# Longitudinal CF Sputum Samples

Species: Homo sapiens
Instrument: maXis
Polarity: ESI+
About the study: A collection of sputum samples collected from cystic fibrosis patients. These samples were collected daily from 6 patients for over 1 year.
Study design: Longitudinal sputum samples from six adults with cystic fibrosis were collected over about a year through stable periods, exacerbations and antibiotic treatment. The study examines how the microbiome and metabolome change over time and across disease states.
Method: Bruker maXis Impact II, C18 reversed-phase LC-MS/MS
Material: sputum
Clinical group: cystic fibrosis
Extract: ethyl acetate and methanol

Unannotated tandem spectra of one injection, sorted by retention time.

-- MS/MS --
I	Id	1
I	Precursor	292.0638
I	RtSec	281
mass/charge, relative abundance
235.1038, 34
217.0710, 31
212.0442, 26
206.1005, 21
203.1101, 27
203.0818, 28
197.0468, 30
179.0846, 27
175.0433, 25
161.9778, 27
160.9716, 598
159.9793, 119
158.9744, 1000
151.9779, 35
132.9547, 24
129.0692, 121
128.0597, 78
124.0093, 23
115.0556, 33
102.0420, 30
98.9937, 26

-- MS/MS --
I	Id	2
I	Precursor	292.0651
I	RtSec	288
mass/charge, relative abundance
241.0677, 28
209.1236, 25
205.0950, 23
204.0873, 26
203.0857, 34
195.9163, 25
190.0714, 28
166.0722, 39
161.0313, 27
160.9709, 729
160.8487, 24
159.9817, 117
158.9746, 1000
145.0476, 37
130.0688, 58
129.0660, 117
128.0616, 36
125.0159, 25
124.9908, 79
124.0107, 48
121.1023, 26
115.0405, 48
105.0700, 50

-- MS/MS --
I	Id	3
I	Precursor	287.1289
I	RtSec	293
mass/charge, relative abundance
214.9936, 36
204.0424, 49
203.0421, 154
202.0403, 55
201.0457, 252
193.0726, 70
192.1670, 51
190.9997, 67
166.0754, 1000
165.0668, 587
164.0608, 51

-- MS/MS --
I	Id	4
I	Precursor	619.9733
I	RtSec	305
mass/charge, relative abundance
617.5126, 176
606.3207, 237
605.5606, 195
598.9941, 211
583.8897, 179
575.2539, 267
546.1927, 213
545.0361, 216
533.0573, 232
500.5744, 304
477.9817, 248
450.9273, 176
435.9107, 203
433.0612, 203
427.9940, 208
423.2250, 173
377.9718, 221
366.1782, 195
327.9883, 253
309.0683, 269
307.0766, 197
292.2669, 232
277.0334, 224
275.0404, 1000
253.1138, 317
239.0878, 227
231.1233, 299
136.0658, 219

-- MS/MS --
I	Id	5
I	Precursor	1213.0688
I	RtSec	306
mass/charge, relative abundance
963.3351, 63
922.0124, 487
872.8628, 66
843.3370, 104
829.0611, 63
820.6378, 69
642.8176, 63
568.9088, 82
555.0512, 62
294.0588, 119
293.0730, 55
279.0306, 128
278.0361, 206
277.0341, 419
276.0394, 453
275.0370, 1000
175.0335, 63
129.0674, 155

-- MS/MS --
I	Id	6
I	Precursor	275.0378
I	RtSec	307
mass/charge, relative abundance
225.0437, 16
205.0995, 30
204.0910, 11
203.0826, 14
202.0753, 11
162.0218, 39
161.9755, 22
160.9717, 545
159.9779, 86
158.9747, 1000
145.0629, 10
134.9562, 17
132.9592, 41
129.0678, 81
128.0605, 104
126.0024, 18
124.9953, 39
124.0050, 83
122.9978, 225
103.0518, 11
98.9974, 29
91.0526, 12
89.0371, 33

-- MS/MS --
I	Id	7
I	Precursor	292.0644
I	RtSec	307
mass/charge, relative abundance
240.0674, 12
205.1007, 29
162.0211, 18
161.9766, 15
160.9718, 535
159.9786, 84
158.9748, 1000
130.0718, 10
129.0678, 125
128.0604, 79
124.9957, 16
124.0048, 19
122.9978, 74
98.9973, 10

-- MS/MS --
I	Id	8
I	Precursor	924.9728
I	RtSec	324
mass/charge, relative abundance
924.9626, 67
923.0090, 177
922.1251, 23
922.0133, 1000
913.4890, 27
912.9910, 24
879.4370, 23
878.4913, 29
869.4486, 39
868.9335, 32
860.4406, 28
818.0092, 27
778.9296, 55
778.4291, 43
777.3674, 24
746.9282, 25
716.8276, 24
687.3561, 23
677.0709, 21
670.3818, 30
589.3196, 31
579.8198, 22
566.3433, 34
566.3024, 25
413.2616, 23
253.1161, 37
175.0277, 25
140.0668, 25

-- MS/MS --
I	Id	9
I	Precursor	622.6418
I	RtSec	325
mass/charge, relative abundance
615.6567, 457
600.6210, 629
583.9609, 561
550.2867, 1000
540.0361, 574
534.2747, 543
534.0609, 512
526.2524, 716
518.2581, 691
510.5913, 438
507.0460, 568
500.9627, 438
471.0072, 444
461.0386, 648
417.4788, 407
415.0049, 611
389.0826, 481
388.8934, 685
371.9716, 555
348.1138, 438
301.2098, 469
298.1199, 432
235.0665, 537
188.1034, 555
170.0974, 605
143.0812, 679
141.1002, 524
129.0968, 500

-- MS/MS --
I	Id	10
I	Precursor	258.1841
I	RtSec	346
mass/charge, relative abundance
258.1874, 634
254.9807, 37
228.1405, 54
215.9983, 43
213.9731, 40
190.9571, 63
186.0857, 79
185.0789, 62
184.0696, 54
177.0401, 43
175.0622, 45
173.0789, 202
172.0729, 551
169.1011, 46
163.0755, 49
162.0556, 48
160.0675, 274
159.1034, 58
159.0661, 1000
158.0581, 105
146.0558, 48
130.0638, 180

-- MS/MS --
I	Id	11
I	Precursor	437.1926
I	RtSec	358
mass/charge, relative abundance
437.1964, 1000
378.2110, 24
359.0932, 36
351.0964, 22
340.6971, 28
325.2106, 46
318.9180, 34
303.1243, 102
288.1012, 24
259.0804, 21
256.9902, 43
254.0370, 26
251.0350, 26
238.9719, 25
234.9781, 24
228.0314, 30
225.9626, 22
213.9752, 30
190.9618, 90
178.0584, 52
176.1160, 29
175.0693, 27
158.9716, 105
146.9787, 22
140.0617, 38
120.0826, 62
108.0905, 22
87.0334, 29

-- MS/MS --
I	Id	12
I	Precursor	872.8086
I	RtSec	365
mass/charge, relative abundance
834.1553, 37
790.7391, 45
775.4371, 45
693.8817, 47
689.6295, 60
666.4368, 41
613.5611, 63
611.3069, 64
588.3630, 40
534.7925, 53
527.2599, 37
459.2178, 107
457.1981, 68
456.1727, 139
455.1681, 1000
454.1664, 438
453.1667, 466
439.2300, 48
438.1975, 83
437.1919, 181
416.2138, 40
313.2603, 38
306.1422, 50
263.1401, 38
247.1132, 40
187.1552, 39
119.0850, 40
118.9905, 40

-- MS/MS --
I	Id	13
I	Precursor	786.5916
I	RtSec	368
mass/charge, relative abundance
786.5944, 82
646.2424, 34
606.5515, 172
605.6637, 33
605.5499, 722
604.5366, 87
603.5350, 492
602.5026, 40
589.8049, 39
548.3433, 44
524.2773, 50
518.2121, 35
475.2187, 40
441.2399, 33
341.3045, 37
339.2861, 70
267.2703, 64
265.2453, 38
243.1343, 33
237.1360, 39
229.1322, 34
228.1876, 39
215.1470, 37
184.0715, 1000
149.1293, 58
135.1235, 33
110.0674, 35
98.9898, 34

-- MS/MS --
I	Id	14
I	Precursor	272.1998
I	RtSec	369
mass/charge, relative abundance
272.1993, 754
270.1865, 136
214.1187, 21
200.1017, 27
199.0909, 28
198.0872, 35
190.9618, 27
186.0883, 110
185.0788, 170
184.0741, 455
183.0699, 21
177.0409, 21
173.0817, 177
172.0737, 606
170.0581, 27
169.0826, 24
168.0786, 79
160.0707, 234
159.0658, 1000
158.0572, 68
153.0155, 19
136.9501, 20
131.0710, 30
130.0627, 86
120.0440, 55
105.0669, 19
105.0560, 22
92.0629, 44

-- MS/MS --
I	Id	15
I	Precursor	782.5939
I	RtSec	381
mass/charge, relative abundance
722.4745, 65
686.2507, 86
680.1266, 76
648.9387, 76
643.1754, 66
638.1976, 77
632.2442, 74
601.5511, 79
601.5078, 113
543.7687, 68
483.2374, 60
465.3495, 71
450.7812, 65
447.8835, 72
389.3092, 119
365.1505, 70
363.2919, 105
338.2729, 115
270.2435, 62
195.0849, 117
185.0848, 66
184.0717, 1000
173.1290, 80
156.0743, 73
155.1344, 65
109.1012, 85
99.0789, 68
95.0821, 84

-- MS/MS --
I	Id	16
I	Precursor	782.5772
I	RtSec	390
mass/charge, relative abundance
706.6317, 59
685.1543, 39
666.4169, 40
601.5231, 79
599.5225, 40
568.2946, 53
555.3654, 49
536.1912, 47
524.2836, 41
504.3543, 42
471.2313, 41
446.3350, 60
388.2845, 41
367.3197, 41
365.2984, 41
337.2733, 150
307.1084, 41
261.1299, 43
245.1263, 44
199.1768, 54
194.1139, 43
185.0733, 112
184.0728, 1000
171.0988, 42
159.1119, 43
135.1160, 47
104.1075, 44
97.0668, 53

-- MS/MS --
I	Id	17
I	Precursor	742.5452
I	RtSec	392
mass/charge, relative abundance
683.5147, 20
683.4710, 24
605.5455, 194
604.5692, 31
603.5372, 60
602.5163, 47
601.5208, 124
538.5314, 20
505.3415, 19
494.8654, 24
459.2211, 19
425.2086, 19
407.2574, 21
361.2723, 20
339.2873, 25
337.1571, 21
310.2707, 20
297.1706, 22
265.2544, 30
262.2559, 20
227.1698, 32
221.1279, 24
184.0723, 1000
163.1526, 19
149.1310, 21
121.1014, 27
119.0850, 21
86.0942, 52

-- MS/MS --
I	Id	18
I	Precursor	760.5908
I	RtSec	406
mass/charge, relative abundance
760.5946, 345
758.5825, 85
757.4149, 50
757.3530, 50
657.2261, 44
602.6755, 47
578.5192, 121
577.5119, 277
576.5162, 69
575.4968, 57
525.7017, 40
520.5138, 53
508.2707, 50
472.1682, 51
454.1629, 62
440.3669, 45
366.1423, 60
340.2910, 84
339.2880, 193
334.3450, 46
292.1005, 86
274.0929, 40
256.0859, 50
232.0903, 38
186.0793, 38
185.0772, 99
184.0709, 1000
168.0577, 40

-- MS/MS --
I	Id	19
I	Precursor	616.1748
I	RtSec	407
mass/charge, relative abundance
616.1792, 1000
614.1901, 91
578.8398, 90
559.1711, 68
558.1592, 118
557.1650, 161
556.0207, 65
555.1567, 71
527.3220, 73
476.2559, 75
476.2173, 78
467.1896, 63
428.2466, 59
411.8405, 63
386.1021, 63
340.2803, 61
338.1950, 60
313.2666, 68
309.7690, 86
302.3017, 148
282.1216, 71
266.1052, 90
243.1372, 86
237.1357, 92
227.1244, 71
217.1952, 57
187.1191, 94
156.1325, 69

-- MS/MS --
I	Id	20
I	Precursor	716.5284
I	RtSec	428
mass/charge, relative abundance
609.3076, 31
579.5256, 42
577.5135, 252
576.5001, 173
575.4984, 218
530.4860, 51
516.7211, 44
453.7544, 40
453.3805, 42
397.2809, 32
379.1629, 33
355.1650, 36
339.2874, 110
337.2675, 79
299.1664, 38
296.1472, 30
293.2809, 46
282.2713, 39
276.9394, 33
265.2511, 48
263.1505, 34
202.0991, 34
185.0723, 58
184.0723, 1000
155.0039, 35
153.0557, 35
151.1462, 37
125.0009, 61

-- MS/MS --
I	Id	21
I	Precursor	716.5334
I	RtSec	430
mass/charge, relative abundance
714.3901, 29
713.4894, 22
578.6000, 21
578.5215, 60
577.5073, 123
576.4943, 61
575.5029, 151
570.2885, 22
508.3738, 22
419.1870, 23
396.2806, 22
369.1809, 23
339.2884, 99
337.2754, 60
315.1357, 24
266.2520, 21
239.2337, 39
237.0728, 21
200.1435, 20
184.0723, 1000
163.1532, 25
155.0851, 21
135.1174, 40
133.1022, 28
111.0972, 20
105.1024, 23
96.0844, 28
95.0916, 25

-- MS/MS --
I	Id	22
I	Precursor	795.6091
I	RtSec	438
mass/charge, relative abundance
795.6068, 77
762.4789, 40
737.5335, 24
736.5319, 31
735.5285, 21
655.5629, 24
653.5538, 29
608.5538, 64
607.6143, 19
607.5585, 137
606.5500, 316
605.5519, 67
482.3691, 19
467.2656, 20
450.2821, 22
342.3171, 22
342.2996, 20
341.2966, 26
339.2917, 53
266.2601, 28
265.2553, 23
187.0817, 21
185.0748, 60
184.0715, 1000
165.0497, 20
124.9992, 42
96.0878, 19
86.0932, 20

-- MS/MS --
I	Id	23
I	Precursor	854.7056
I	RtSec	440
mass/charge, relative abundance
854.7046, 144
812.9155, 37
809.5362, 45
794.5780, 61
794.5143, 48
762.0631, 61
740.4145, 40
687.9183, 59
667.2331, 55
634.3289, 60
603.5721, 45
597.4736, 38
577.5097, 69
557.8149, 42
554.3033, 38
539.0751, 43
477.2245, 54
437.2851, 54
388.2525, 47
342.2447, 36
326.2437, 41
283.0133, 38
228.1792, 55
186.0686, 36
185.0765, 53
184.0715, 1000
149.1333, 54
86.0959, 56

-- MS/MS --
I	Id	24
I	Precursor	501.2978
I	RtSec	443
mass/charge, relative abundance
498.4432, 61
498.3172, 50
462.2614, 93
461.3513, 38
461.2643, 1000
443.2501, 117
423.6838, 35
394.7568, 38
362.2713, 70
361.2749, 222
359.2563, 35
341.3016, 61
335.2669, 43
297.1290, 43
295.1321, 41
291.2273, 47
285.1262, 50
259.1006, 65
257.2563, 33
243.1633, 48
224.1285, 48
195.0045, 42
177.1609, 43
171.1346, 43
165.1584, 39
123.0739, 52
120.9616, 37
109.0982, 41

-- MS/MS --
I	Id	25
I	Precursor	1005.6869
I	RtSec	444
mass/charge, relative abundance
1003.5212, 68
971.5843, 63
960.4713, 69
954.6478, 74
934.4610, 71
796.5948, 69
786.2703, 76
689.9630, 86
658.4291, 68
627.6030, 93
562.3005, 84
546.3492, 94
526.3744, 76
525.3776, 458
524.3684, 1000
508.3434, 77
504.2979, 207
482.3203, 183
464.3399, 63
454.1372, 67
366.1443, 181
361.2598, 76
341.3061, 154
323.0529, 109
215.1328, 111
204.1024, 74
184.0827, 75
105.1060, 152

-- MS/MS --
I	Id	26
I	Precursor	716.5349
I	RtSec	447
mass/charge, relative abundance
577.5126, 124
576.5026, 61
575.5056, 120
478.3240, 22
456.2978, 19
380.2816, 21
340.2911, 36
339.2884, 69
337.2787, 73
325.2716, 19
308.2872, 29
293.2752, 30
280.2975, 24
265.2483, 29
254.1514, 17
247.2408, 17
245.2227, 19
239.2426, 37
221.1974, 17
205.1516, 22
193.1985, 20
185.0730, 102
184.0728, 1000
150.1359, 20
128.1391, 18
104.1056, 33
93.0678, 18
81.0655, 22

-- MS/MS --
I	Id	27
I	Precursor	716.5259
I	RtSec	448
mass/charge, relative abundance
694.1091, 14
600.3386, 15
578.5225, 63
577.5178, 139
576.5051, 59
575.8621, 16
575.5013, 146
537.5443, 24
477.2233, 15
459.6747, 16
436.2724, 15
379.2770, 22
378.2841, 18
343.0256, 13
339.2829, 92
337.2759, 17
337.1773, 14
308.2960, 15
294.2954, 22
266.2791, 14
255.2145, 15
184.0722, 1000
183.7987, 16
151.1483, 17
127.0054, 17
125.0000, 22
104.1074, 20
93.0687, 17

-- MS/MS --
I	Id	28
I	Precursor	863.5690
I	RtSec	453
mass/charge, relative abundance
797.3791, 38
765.4620, 41
677.6251, 55
666.7183, 45
607.5547, 43
606.5596, 78
605.5506, 273
604.5373, 319
603.5339, 1000
601.5217, 40
532.3840, 48
523.5236, 38
393.2949, 38
342.3096, 37
337.2748, 37
321.1811, 45
294.2471, 43
277.1772, 40
263.2365, 95
261.1760, 44
209.1472, 56
184.0715, 313
173.1288, 48
161.1318, 60
137.1284, 44
136.1222, 46
109.1003, 48
93.1074, 41

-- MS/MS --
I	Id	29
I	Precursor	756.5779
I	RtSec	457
mass/charge, relative abundance
682.5517, 21
617.5923, 23
615.5692, 24
614.5554, 35
613.5565, 50
611.5329, 23
520.5059, 31
502.4940, 20
393.2967, 21
392.2911, 62
366.1398, 20
363.2868, 82
362.2770, 115
361.2732, 136
340.2865, 26
339.2852, 61
337.2703, 40
307.2946, 39
294.3085, 19
292.1039, 25
274.0923, 36
264.2721, 49
245.2360, 19
185.0692, 25
184.0727, 1000
168.0627, 19
155.0116, 23
96.0880, 20

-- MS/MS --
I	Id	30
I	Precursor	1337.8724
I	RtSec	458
mass/charge, relative abundance
1320.8666, 33
1112.4889, 35
1049.3405, 46
973.7377, 109
965.6628, 50
954.7179, 44
812.6168, 40
760.5853, 37
690.2496, 43
648.6309, 41
630.6123, 95
606.5782, 48
586.4284, 40
528.1922, 112
367.1349, 221
366.2244, 58
366.1377, 1000
190.9619, 46
184.0811, 62
168.0665, 58
138.0517, 41

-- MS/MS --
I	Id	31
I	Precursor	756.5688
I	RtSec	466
mass/charge, relative abundance
615.5734, 36
614.5566, 31
613.5505, 69
612.5455, 38
611.5374, 20
393.2997, 43
392.2914, 34
366.1338, 61
365.2991, 18
363.2888, 106
362.2749, 83
361.2723, 138
339.2881, 65
338.2765, 25
337.2756, 51
308.3025, 17
307.2925, 36
274.0870, 60
271.2378, 19
264.2630, 55
238.0699, 17
204.0836, 22
192.1832, 18
185.0699, 26
184.0714, 1000
138.0535, 36
125.0000, 50
86.0938, 17

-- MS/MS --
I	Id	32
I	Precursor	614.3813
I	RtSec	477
mass/charge, relative abundance
521.5065, 225
520.5055, 631
505.5168, 35
504.5086, 84
503.5669, 36
503.5020, 111
502.4979, 159
490.5004, 110
367.1442, 65
366.1356, 258
265.2707, 250
264.3036, 57
264.2673, 880
253.2618, 44
252.2636, 125
215.1447, 39
204.0867, 627
186.0742, 499
169.0704, 65
168.0634, 630
145.0499, 34
144.0634, 103
140.0641, 33
139.0549, 69
138.0528, 1000
133.0846, 41
126.0530, 33
79.0615, 35

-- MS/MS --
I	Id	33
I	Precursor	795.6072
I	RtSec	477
mass/charge, relative abundance
795.6026, 42
736.5710, 14
736.5300, 16
735.5343, 44
733.5035, 11
670.8370, 11
657.5710, 10
654.5524, 18
653.5425, 30
652.5291, 12
611.5335, 12
608.5572, 31
607.5654, 56
606.5527, 103
605.5477, 22
589.5507, 17
342.3057, 11
341.2971, 13
265.2489, 12
223.0912, 11
205.0606, 11
186.0771, 13
185.0773, 59
184.0719, 1000
146.9786, 18
124.9996, 15
104.1056, 14

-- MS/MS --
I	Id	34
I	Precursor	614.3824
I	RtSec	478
mass/charge, relative abundance
566.7563, 30
522.5151, 70
521.5070, 217
520.5063, 654
505.5133, 38
504.5080, 146
503.4958, 93
502.5002, 228
490.4868, 41
367.1472, 63
366.1375, 261
282.2790, 67
265.2737, 115
264.2670, 1000
256.2600, 68
252.2654, 79
247.2771, 28
205.0816, 29
204.0848, 483
186.0752, 301
169.0671, 40
168.0628, 603
144.0624, 102
139.0570, 87
138.0534, 895
127.0559, 34
126.0540, 80
98.0584, 62

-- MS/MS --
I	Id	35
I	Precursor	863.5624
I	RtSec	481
mass/charge, relative abundance
809.5743, 75
794.5959, 96
774.9863, 85
606.5774, 103
606.5444, 87
605.5468, 368
604.5316, 236
603.5300, 1000
602.5338, 102
601.5150, 141
540.5362, 83
521.5056, 97
520.5045, 95
401.2142, 74
356.1735, 71
337.2780, 77
319.2789, 69
314.2742, 86
301.2457, 70
265.2752, 85
264.2635, 77
264.2312, 75
207.9950, 179
204.1001, 67
184.0744, 812
155.0120, 66
123.1131, 168
111.1158, 83

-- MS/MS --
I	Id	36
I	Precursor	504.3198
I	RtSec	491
mass/charge, relative abundance
501.3916, 32
487.2919, 64
476.2157, 25
432.2323, 89
431.2349, 182
393.1813, 31
376.1715, 242
375.2956, 50
375.2491, 28
375.1705, 1000
365.3003, 29
362.2672, 29
320.1123, 187
319.2538, 44
319.1510, 45
319.1077, 479
311.2848, 23
264.2706, 24
264.0572, 37
263.0848, 24
263.0519, 68
253.0999, 23
233.9971, 24
213.1415, 35
183.0591, 34
179.0217, 28
163.0176, 34
136.0839, 24

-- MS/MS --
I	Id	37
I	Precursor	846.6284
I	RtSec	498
mass/charge, relative abundance
846.6304, 208
844.6108, 51
807.9782, 32
792.5822, 29
791.5955, 28
789.5674, 61
787.5672, 82
786.5596, 38
785.5403, 69
688.4127, 33
681.4138, 32
665.5745, 38
664.5679, 37
659.5878, 74
653.5559, 29
619.4008, 28
541.6390, 36
421.1284, 39
321.2865, 28
269.2425, 41
262.2458, 29
256.0950, 28
185.0739, 72
184.0717, 1000
168.0656, 48
146.9813, 29
138.1257, 36
86.0945, 30

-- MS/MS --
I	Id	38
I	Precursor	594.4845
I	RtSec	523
mass/charge, relative abundance
594.4864, 885
591.4658, 56
427.2199, 27
379.2472, 36
344.2012, 27
279.1560, 41
185.0766, 92
184.1279, 38
184.0722, 634
181.0308, 53
127.0023, 44
124.9995, 82
105.1061, 33
104.1357, 64
104.1052, 1000
87.0974, 37
86.0961, 45

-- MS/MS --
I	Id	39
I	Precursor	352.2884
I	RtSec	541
mass/charge, relative abundance
335.1444, 31
315.1917, 34
267.2960, 34
265.2725, 297
264.3226, 37
264.2663, 693
219.2044, 38
209.0772, 30
185.0812, 99
184.0720, 1000
177.1649, 37
124.9983, 188
104.1032, 46
86.0951, 144
80.0529, 46

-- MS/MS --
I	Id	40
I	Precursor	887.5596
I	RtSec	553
mass/charge, relative abundance
884.7874, 158
788.6476, 114
772.5742, 83
770.6296, 43
761.5878, 45
704.5644, 42
666.4803, 61
630.5659, 70
629.5458, 301
628.5516, 158
627.5278, 304
626.5095, 51
625.5267, 69
605.5423, 64
519.5468, 55
504.3610, 59
342.3105, 56
341.3019, 99
339.2881, 57
283.0149, 166
270.2308, 70
269.2299, 50
249.2569, 59
186.0758, 84
185.0806, 128
184.0706, 1000
150.0600, 68

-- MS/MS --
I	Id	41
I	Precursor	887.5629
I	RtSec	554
mass/charge, relative abundance
884.7430, 76
883.7609, 55
773.6633, 43
773.6121, 62
725.5550, 41
703.5638, 49
630.5722, 54
629.5497, 130
628.5532, 135
627.6054, 52
627.5283, 266
625.5184, 84
604.5289, 51
599.2913, 70
460.3053, 44
443.1943, 44
371.3181, 58
342.3191, 85
341.3025, 96
295.1599, 51
268.0047, 133
185.0748, 96
184.0724, 1000
183.1850, 49
149.1290, 49

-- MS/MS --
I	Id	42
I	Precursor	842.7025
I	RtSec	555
mass/charge, relative abundance
842.6945, 36
840.6461, 57
839.6425, 41
838.6295, 34
787.5731, 36
786.5199, 21
785.5466, 66
783.5551, 36
731.5718, 18
700.6820, 18
661.5509, 18
659.6063, 18
657.5578, 21
656.5823, 44
655.5640, 106
654.5455, 24
651.5191, 17
639.5707, 38
580.5192, 25
368.3228, 19
365.3137, 17
365.2242, 17
322.3443, 29
210.0491, 17
205.1305, 18
185.0757, 62
184.1103, 23
184.0715, 1000

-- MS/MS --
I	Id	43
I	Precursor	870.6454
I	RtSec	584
mass/charge, relative abundance
870.6340, 192
868.6943, 71
868.6559, 42
868.4194, 50
832.5561, 51
815.5739, 43
814.5783, 61
813.5857, 92
813.5447, 52
812.5634, 114
812.0643, 59
811.5787, 42
715.5071, 57
689.5747, 77
687.5905, 47
599.5234, 43
545.4632, 45
477.4170, 61
417.3063, 55
251.1264, 73
186.0638, 52
184.0702, 1000
169.0822, 75

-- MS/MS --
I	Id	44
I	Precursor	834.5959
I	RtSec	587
mass/charge, relative abundance
834.5958, 109
832.5743, 27
831.5620, 24
830.5588, 36
817.5844, 39
816.5843, 78
773.5049, 38
772.4993, 20
771.4944, 38
651.5403, 18
649.5128, 38
648.4986, 37
647.5038, 22
493.4820, 137
492.4762, 338
475.4678, 36
474.4595, 78
462.4706, 19
361.2702, 26
282.2752, 30
265.2672, 38
264.2673, 223
237.2397, 18
236.2363, 96
186.0765, 24
185.0773, 46
184.0720, 1000
146.9797, 45

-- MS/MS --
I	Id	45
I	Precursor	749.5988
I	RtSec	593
mass/charge, relative abundance
747.6072, 20
746.5988, 47
745.5950, 24
611.5402, 24
609.5204, 17
607.5553, 31
606.5530, 112
605.5502, 181
392.2923, 14
390.2766, 27
389.3055, 13
362.2775, 38
361.2736, 213
308.2950, 10
269.2294, 10
267.2645, 10
203.1808, 10
186.0775, 44
185.0757, 113
184.0723, 1000
171.1124, 11
135.1142, 11
133.0996, 12
95.0833, 10
86.0938, 11

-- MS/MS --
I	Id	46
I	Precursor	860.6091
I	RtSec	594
mass/charge, relative abundance
860.6119, 103
858.6066, 42
857.7369, 66
856.7532, 53
856.7021, 65
843.6083, 61
842.5980, 142
802.5773, 46
801.5258, 52
799.5211, 36
680.5455, 47
677.5407, 86
673.5070, 51
520.4973, 67
519.4930, 145
518.4905, 1000
503.5006, 52
500.4843, 184
489.4843, 50
488.4769, 70
389.2998, 51
281.2642, 71
280.2627, 64
263.2541, 177
262.2529, 744
185.0784, 168
184.0720, 994
146.9796, 106

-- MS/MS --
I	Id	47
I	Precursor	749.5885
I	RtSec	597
mass/charge, relative abundance
747.6081, 19
746.6003, 33
611.5342, 18
609.5198, 13
607.5562, 15
606.5505, 90
605.5491, 113
392.2918, 12
390.2738, 18
389.2975, 10
363.2878, 13
362.2734, 19
361.2723, 116
186.0762, 28
185.0749, 95
184.0717, 1000

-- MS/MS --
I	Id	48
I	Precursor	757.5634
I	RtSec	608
mass/charge, relative abundance
755.5361, 56
754.5342, 75
697.4716, 11
696.4615, 10
695.4569, 15
615.5639, 12
614.5593, 17
613.5513, 21
363.2831, 11
339.2885, 15
185.0743, 32
184.0717, 1000

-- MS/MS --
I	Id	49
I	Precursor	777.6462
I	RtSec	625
mass/charge, relative abundance
777.6486, 30
775.6360, 364
775.5431, 22
774.6309, 511
774.5448, 31
773.6229, 143
722.4754, 11
721.4707, 57
637.5546, 19
635.5331, 15
597.4817, 16
418.3034, 12
392.2933, 32
390.3037, 10
389.3064, 36
388.2873, 13
387.2864, 21
386.2772, 14
385.2715, 32
361.2716, 51
186.0744, 40
185.0759, 105
184.0725, 1000

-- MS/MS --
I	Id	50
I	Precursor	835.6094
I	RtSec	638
mass/charge, relative abundance
833.7040, 104
833.6579, 107
832.6851, 69
831.7016, 53
776.5998, 58
775.5778, 117
775.5250, 74
774.5607, 65
768.6125, 80
768.5795, 65
653.5469, 88
652.6011, 65
651.5338, 90
650.5807, 53
649.5269, 73
632.5771, 75
518.1215, 86
502.3187, 64
493.4791, 58
401.3288, 70
293.2893, 59
263.9370, 87
186.0754, 101
185.0879, 64
184.0724, 1000
164.9919, 60
146.9777, 126
133.1030, 79

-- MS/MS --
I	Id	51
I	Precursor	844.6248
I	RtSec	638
mass/charge, relative abundance
844.6185, 82
802.6711, 41
786.5522, 107
785.5458, 170
785.5019, 40
782.5737, 60
760.5787, 40
680.4308, 45
662.5423, 54
661.5677, 44
659.5980, 60
642.5914, 38
632.5585, 46
597.4902, 43
516.2384, 53
506.3289, 53
447.3968, 56
383.3396, 46
361.2755, 60
186.0706, 58
185.0800, 115
184.1079, 38
184.0737, 1000
184.0393, 60
